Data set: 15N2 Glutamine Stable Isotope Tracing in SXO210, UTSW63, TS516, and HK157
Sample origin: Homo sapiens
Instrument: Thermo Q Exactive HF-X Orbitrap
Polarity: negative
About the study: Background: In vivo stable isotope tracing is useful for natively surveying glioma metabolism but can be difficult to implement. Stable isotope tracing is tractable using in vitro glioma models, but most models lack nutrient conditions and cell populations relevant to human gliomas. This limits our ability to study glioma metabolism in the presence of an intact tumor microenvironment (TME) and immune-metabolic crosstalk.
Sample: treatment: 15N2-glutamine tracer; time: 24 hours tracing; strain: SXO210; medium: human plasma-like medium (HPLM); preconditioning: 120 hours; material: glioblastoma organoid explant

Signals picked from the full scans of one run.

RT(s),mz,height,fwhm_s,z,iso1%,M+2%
433,184.059,7.4e4,10,-,-,-
433,154.966,6.9e4,21,-,-,-
434,106.041,4.3e5,7,-,-,-
434,181.072,2.4e5,17,-,-,-
435,180.088,9.5e4,17,-,-,-
435,228.019,8.7e4,10,-,-,-
435,135.045,8.1e4,57,-,-,-
435,155.037,7.6e4,18,-,-,-
435,362.906,6.1e4,28,-,-,-
436,166.054,7.6e5,31,-,-,-
436,234.999,7.2e4,6,-,-,-
437,267.010,5.8e4,6,-,-,-
439,99.006,6.3e5,76,-,-,-
439,165.015,1.8e5,12,-,-,-
439,195.045,1.0e5,12,-,-,-
439,124.004,6.6e4,9,-,-,-
439,121.026,4.8e4,15,-,-,-
440,106.041,4.6e5,6,-,-,-
440,140.986,2.3e5,8,-,-,-
440,142.996,1.2e5,82,-,-,-
440,197.852,8.7e4,18,-,-,-
440,175.072,6.0e4,7,-,-,-
440,212.835,5.0e4,18,-,-,-
441,369.099,5.7e4,8,-,-,-
441,165.041,5.6e4,12,-,-,-
442,181.029,8.0e4,10,-,-,-
442,196.983,6.9e4,10,-,-,-
443,152.002,5.3e5,12,-,-,-
443,165.058,3.2e5,5,-,-,-
443,139.984,2.9e5,5,-,-,-
443,383.115,2.0e5,10,-,-,-
443,165.008,7.3e4,15,-,-,-
443,538.861,5.8e4,18,-,-,-
443,217.049,4.7e4,16,-,-,-
444,171.066,1.0e6,10,1,9,-
444,127.076,2.3e5,9,-,-,-
444,114.980,8.1e4,38,-,-,-
444,314.928,6.5e4,12,-,-,-
444,505.136,6.3e4,15,-,-,-
444,141.014,6.0e4,12,-,-,-
